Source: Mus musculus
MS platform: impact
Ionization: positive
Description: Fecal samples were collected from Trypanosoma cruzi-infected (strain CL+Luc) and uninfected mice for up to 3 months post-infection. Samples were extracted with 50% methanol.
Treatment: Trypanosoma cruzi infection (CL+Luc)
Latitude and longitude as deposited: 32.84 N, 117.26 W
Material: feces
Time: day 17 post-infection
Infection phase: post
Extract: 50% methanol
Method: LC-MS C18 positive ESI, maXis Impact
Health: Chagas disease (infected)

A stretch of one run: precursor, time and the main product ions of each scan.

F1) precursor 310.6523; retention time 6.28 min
{"mz_values": [123.0499,202.0223,204.0380,220.0319,222.0481,230.0166,238.0436,240.0587,248.0271,266.0375],
 "intensity_values": [27,21,17,29,17,20,44,24,49,100]}

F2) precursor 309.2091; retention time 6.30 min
{"mz_values": [123.0495,202.0231,204.0390,220.0320,222.0500,238.0428,240.0595,248.0280,266.0380,284.0479],
 "intensity_values": [37,18,16,32,19,41,23,37,100,17]}

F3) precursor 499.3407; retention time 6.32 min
{"mz_values": [104.1148,333.2466,433.2780,461.2949,461.7944,462.2988,479.3165,497.3175,497.8045,499.3405],
 "intensity_values": [2,5,2,12,7,2,3,55,20,100]}

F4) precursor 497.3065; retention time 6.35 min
{"mz_values": [131.0762,184.0786,333.2438,335.1937,367.2175,385.2320,449.2559,461.2942,461.7921,495.3064],
 "intensity_values": [25,40,30,31,36,21,20,100,29,87]}

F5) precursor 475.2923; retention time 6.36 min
{"mz_values": [149.1016,184.0798,189.1313,337.2776,413.2398,431.2478,447.2452,449.2615,467.2666,475.2892],
 "intensity_values": [35,21,20,24,29,51,23,74,30,100]}

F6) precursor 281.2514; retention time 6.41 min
{"mz_values": [86.1036,104.1138,136.9383,154.9478,180.9613,184.0777,190.9679,198.9734,216.9832,228.9829],
 "intensity_values": [21,37,27,23,22,100,18,19,27,20]}

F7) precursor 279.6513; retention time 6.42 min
{"mz_values": [86.1028,104.1139,112.9973,125.0070,136.9369,154.9467,180.9622,184.0789,198.9744,216.9820],
 "intensity_values": [20,51,31,28,28,20,26,100,25,27]}

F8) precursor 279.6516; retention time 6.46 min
{"mz_values": [104.1134,112.9980,125.0057,136.9372,154.9482,172.9574,180.9625,184.0792,198.9735,225.1361],
 "intensity_values": [48,25,23,25,24,18,18,100,20,23]}

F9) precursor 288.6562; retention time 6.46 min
{"mz_values": [95.0927,109.1085,145.1048,147.1221,184.0788,185.0529,218.0558,233.0853,234.0886,274.0112],
 "intensity_values": [8,5,5,12,8,5,7,100,16,5]}

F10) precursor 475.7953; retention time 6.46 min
{"mz_values": [149.1014,184.0760,189.1310,280.1535,413.2367,431.2488,447.2415,449.2589,450.2599,467.2675],
 "intensity_values": [26,44,21,34,49,82,39,100,39,41]}

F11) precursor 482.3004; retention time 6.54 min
{"mz_values": [131.0766,149.1006,201.1027,230.1213,308.2957,446.2877,446.7882,447.2862,479.3083,482.2974],
 "intensity_values": [10,7,6,6,9,30,17,11,7,100]}

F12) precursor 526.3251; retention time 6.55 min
{"mz_values": [131.0768,165.0927,181.0893,194.1118,230.1226,490.3134,490.8159,491.3153,491.8163,526.3244],
 "intensity_values": [11,2,2,2,4,31,20,5,2,100]}

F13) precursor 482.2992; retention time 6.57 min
{"mz_values": [104.1140,131.0757,149.1032,184.0784,201.1041,308.2971,333.2419,446.2907,446.7870,482.2981],
 "intensity_values": [4,8,6,5,6,12,4,21,13,100]}

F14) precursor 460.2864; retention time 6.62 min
{"mz_values": [133.1061,135.1224,145.1073,149.1015,151.0808,152.0838,189.1330,191.1110,205.1286,460.2859],
 "intensity_values": [12,17,13,58,92,11,33,27,15,100]}

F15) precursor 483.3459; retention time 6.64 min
{"mz_values": [104.1133,149.1013,184.0779,309.3010,446.2851,463.2774,464.2949,465.3303,481.3306,483.3463],
 "intensity_values": [1,1,1,1,1,1,1,1,14,100]}

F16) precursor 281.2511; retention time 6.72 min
{"mz_values": [79.0621,81.0773,83.0929,93.0769,95.0922,107.0920,109.1078,121.1073,133.1069,147.1232],
 "intensity_values": [22,60,24,32,100,33,45,32,36,39]}

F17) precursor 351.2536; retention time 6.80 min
{"mz_values": [95.0938,98.9814,116.9906,123.0499,190.9932,261.1088,333.2462,335.1893,349.2384,351.2534],
 "intensity_values": [6,11,5,18,6,5,6,10,44,100]}

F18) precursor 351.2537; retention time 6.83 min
{"mz_values": [98.9832,107.0920,123.0505,147.1239,179.0422,190.9935,274.0930,337.2050,349.2383,351.2532],
 "intensity_values": [13,5,17,8,6,6,5,9,65,100]}

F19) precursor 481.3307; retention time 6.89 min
{"mz_values": [86.1034,104.1134,125.0061,181.0308,184.0787,187.0413,240.1031,317.2489,318.2471,481.3312],
 "intensity_values": [3,12,7,5,15,3,4,10,3,100]}

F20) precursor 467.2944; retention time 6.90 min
{"mz_values": [149.1025,189.1321,292.3078,293.3085,310.3124,411.3703,427.2840,431.2867,465.2992,467.2947],
 "intensity_values": [10,10,5,5,5,4,9,4,13,100]}

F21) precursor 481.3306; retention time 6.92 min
{"mz_values": [104.1141,125.0056,165.0977,181.0298,184.0784,187.0424,224.0938,240.1033,317.2494,481.3308],
 "intensity_values": [9,5,3,4,11,2,3,5,7,100]}

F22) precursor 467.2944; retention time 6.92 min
{"mz_values": [149.1004,159.1235,189.1327,223.1124,292.3087,427.2852,428.2902,431.2847,465.3033,467.2944],
 "intensity_values": [20,6,11,5,5,23,7,6,17,100]}

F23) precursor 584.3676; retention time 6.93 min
{"mz_values": [103.0821,131.0766,201.1004,230.1173,259.1440,548.3555,548.8561,549.3581,549.8605,584.3668],
 "intensity_values": [2,14,2,2,3,29,17,8,2,100]}

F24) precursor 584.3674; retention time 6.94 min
{"mz_values": [117.0959,131.0757,201.1015,230.1206,259.1427,548.3559,548.8577,549.3568,549.8622,584.3664],
 "intensity_values": [3,12,3,4,3,29,22,7,3,100]}

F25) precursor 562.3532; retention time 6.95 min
{"mz_values": [131.0761,201.1000,230.1236,259.1423,509.3168,526.3436,526.8442,527.3453,527.8519,562.3539],
 "intensity_values": [11,2,3,3,2,28,16,6,2,100]}

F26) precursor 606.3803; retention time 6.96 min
{"mz_values": [131.0768,175.1389,199.0266,570.3712,570.8732,571.3738,571.8748,603.3920,604.3915,606.3792],
 "intensity_values": [9,2,2,23,16,5,3,5,2,100]}

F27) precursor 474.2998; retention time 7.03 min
{"mz_values": [131.0794,201.0129,201.0990,230.1187,259.1431,430.3066,438.2912,438.7908,439.3049,474.3003],
 "intensity_values": [4,4,4,6,4,4,43,21,4,100]}

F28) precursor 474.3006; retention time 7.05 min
{"mz_values": [131.0779,165.0953,181.0827,194.1142,201.0997,230.1219,438.2907,438.7941,439.2979,474.3004],
 "intensity_values": [4,5,3,3,6,5,40,19,7,100]}

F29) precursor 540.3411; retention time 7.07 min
{"mz_values": [132.1074,395.4810,497.3572,498.4945,504.3308,504.8318,511.3372,511.8426,537.3519,540.3411],
 "intensity_values": [2,2,2,2,6,2,2,2,2,100]}

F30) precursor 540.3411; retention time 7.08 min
{"mz_values": [117.0952,131.0757,175.1363,361.1824,497.3614,504.3266,504.8303,505.3372,511.3380,540.3411],
 "intensity_values": [2,3,2,2,2,4,4,2,2,100]}

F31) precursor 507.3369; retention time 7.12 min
{"mz_values": [86.1020,104.1138,184.0784,477.3221,487.3154,504.3033,504.3616,504.7924,505.3200,507.3297],
 "intensity_values": [11,14,18,13,13,25,12,11,100,25]}

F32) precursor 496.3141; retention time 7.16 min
{"mz_values": [117.0612,184.0760,387.2024,389.2165,460.3089,467.3088,467.8186,493.3098,494.3524,496.3146],
 "intensity_values": [2,2,2,2,2,4,3,2,3,100]}

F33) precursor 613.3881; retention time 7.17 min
{"mz_values": [103.0806,131.0762,201.1001,230.1209,259.1411,577.3777,577.8792,578.3839,578.8884,613.3866],
 "intensity_values": [2,15,2,3,2,29,17,6,2,100]}

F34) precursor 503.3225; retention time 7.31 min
{"mz_values": [131.0751,403.2319,461.2707,467.3118,467.8113,468.3156,500.3768,501.3177,501.3585,503.3216],
 "intensity_values": [6,2,2,38,25,10,3,4,4,100]}

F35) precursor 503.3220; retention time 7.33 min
{"mz_values": [131.0762,201.1010,461.2792,467.3118,467.8134,468.3129,468.8123,500.3792,501.3559,503.3214],
 "intensity_values": [5,2,2,43,24,6,2,6,8,100]}

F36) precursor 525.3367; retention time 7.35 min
{"mz_values": [86.1035,104.1139,117.0996,125.0063,184.0783,185.0792,341.3124,489.3234,496.3333,525.3354],
 "intensity_values": [3,10,3,4,44,3,3,3,4,100]}

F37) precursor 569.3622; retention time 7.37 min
{"mz_values": [117.0987,131.0771,163.1541,165.0967,361.1838,419.2294,533.3505,533.8610,536.3224,569.3606],
 "intensity_values": [3,4,2,2,2,3,5,3,3,100]}

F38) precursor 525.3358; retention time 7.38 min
{"mz_values": [104.1139,175.1393,184.0782,341.3077,447.2588,455.3334,489.3278,496.3329,496.8338,525.3359],
 "intensity_values": [6,2,33,4,2,2,2,4,2,100]}

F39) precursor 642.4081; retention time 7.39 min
{"mz_values": [131.0752,165.0954,339.2242,346.2735,357.2360,375.2448,469.3665,606.3985,606.9033,642.4093],
 "intensity_values": [15,7,12,9,24,11,13,24,15,100]}

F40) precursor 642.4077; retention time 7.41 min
{"mz_values": [131.0761,165.0967,339.2220,346.2731,357.2354,469.3662,606.3981,606.9006,607.4011,642.4080],
 "intensity_values": [13,15,8,6,14,15,19,11,9,100]}

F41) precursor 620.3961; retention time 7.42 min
{"mz_values": [103.0820,117.0952,131.0768,175.1371,193.1190,584.3852,584.8870,585.3890,617.3947,620.3954],
 "intensity_values": [3,2,14,2,2,30,15,6,2,100]}

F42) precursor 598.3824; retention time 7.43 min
{"mz_values": [103.0811,117.0984,131.0767,201.1032,562.3726,562.8741,563.3733,563.8705,595.3830,598.3831],
 "intensity_values": [2,3,10,2,21,15,6,2,2,100]}

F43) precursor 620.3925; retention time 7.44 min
{"mz_values": [103.0825,117.0983,131.0758,175.1386,353.2031,584.3850,584.8882,585.3872,617.4083,620.3956],
 "intensity_values": [2,2,10,3,2,18,11,3,2,100]}

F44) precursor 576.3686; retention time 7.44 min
{"mz_values": [117.0973,131.0771,230.1218,259.1414,540.3606,540.8607,541.3583,541.8685,574.3840,576.3692],
 "intensity_values": [2,12,2,3,22,16,8,2,2,100]}

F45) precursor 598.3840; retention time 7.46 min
{"mz_values": [103.0835,117.0971,131.0762,175.1382,462.2663,562.3718,562.8736,563.3771,569.3745,598.3820],
 "intensity_values": [1,3,7,1,2,11,7,3,1,100]}

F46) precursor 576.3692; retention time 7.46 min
{"mz_values": [99.0876,103.0838,117.0962,131.0758,175.1405,540.3597,540.8616,541.3581,573.3691,576.3688],
 "intensity_values": [2,2,3,8,3,16,12,4,2,100]}

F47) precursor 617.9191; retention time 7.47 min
{"mz_values": [117.0979,131.0749,175.1413,584.3827,584.8884,585.3867,591.3907,591.8909,614.4046,614.9064],
 "intensity_values": [54,47,24,100,74,32,26,28,32,25]}

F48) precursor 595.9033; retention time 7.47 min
{"mz_values": [117.0968,131.0756,175.1400,562.3706,562.8746,563.3777,569.3778,592.3997,593.3441,594.3619],
 "intensity_values": [37,52,22,100,58,19,45,29,22,19]}

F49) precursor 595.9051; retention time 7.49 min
{"mz_values": [117.0969,131.0777,175.1383,477.2677,525.3433,562.3699,562.8764,569.3769,569.8855,593.3505],
 "intensity_values": [70,55,57,24,24,100,43,63,27,24]}

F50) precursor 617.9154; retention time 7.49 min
{"mz_values": [103.0457,117.0965,131.0758,175.1380,584.3830,584.8804,585.3894,591.3958,614.4080,614.9102],
 "intensity_values": [47,77,55,66,53,44,45,70,100,68]}

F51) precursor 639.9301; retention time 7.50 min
{"mz_values": [117.0986,131.0765,175.1386,233.1777,313.2016,606.3950,606.8895,613.9073,636.4211,636.9249],
 "intensity_values": [28,21,24,21,23,35,26,31,100,47]}

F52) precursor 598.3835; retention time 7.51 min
{"mz_values": [117.0977,131.0771,175.1386,361.1859,419.2304,535.3097,562.3684,562.8712,569.3776,598.3820],
 "intensity_values": [3,2,2,2,2,2,2,2,2,100]}

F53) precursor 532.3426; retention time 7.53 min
{"mz_values": [117.0967,131.0748,201.1035,389.2588,403.2332,496.3331,496.8342,497.3371,505.3280,532.3430],
 "intensity_values": [2,6,2,2,2,49,24,11,2,100]}

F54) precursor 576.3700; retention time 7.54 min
{"mz_values": [103.0454,117.0974,175.1388,313.2058,433.2412,540.3635,547.3699,547.8654,548.3658,576.3690],
 "intensity_values": [2,2,3,2,2,1,2,1,1,100]}

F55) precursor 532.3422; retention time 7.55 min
{"mz_values": [103.0812,131.0754,496.3324,496.8353,497.3370,497.8330,529.3547,532.3438],
 "intensity_values": [3,6,46,24,8,2,2,100]}

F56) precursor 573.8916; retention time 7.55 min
{"mz_values": [103.0473,117.0970,175.1371,375.2025,389.2543,433.2417,540.3597,547.3611,547.8653,572.3363],
 "intensity_values": [57,82,100,94,62,56,77,98,85,50]}

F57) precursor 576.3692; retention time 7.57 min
{"mz_values": [103.0451,276.0711,317.1623,375.2041,433.2425,491.2817,540.3580,547.3656,547.8586,576.3693],
 "intensity_values": [2,2,2,3,2,2,2,3,2,100]}

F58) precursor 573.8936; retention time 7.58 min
{"mz_values": [103.0459,117.0973,175.1423,233.1790,375.1996,389.2564,433.2420,540.3489,547.3604,570.3782],
 "intensity_values": [48,87,63,47,83,41,75,57,100,72]}

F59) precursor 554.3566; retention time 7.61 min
{"mz_values": [117.0966,331.1782,389.2177,447.2591,505.3033,518.3452,525.3532,525.8505,526.3535,554.3552],
 "intensity_values": [3,1,1,2,1,1,4,2,2,100]}

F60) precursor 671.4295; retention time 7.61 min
{"mz_values": [117.0973,131.0770,175.1400,327.1735,635.4199,635.9254,636.4205,668.3987,669.4377,671.4290],
 "intensity_values": [4,15,2,2,20,11,5,2,2,100]}
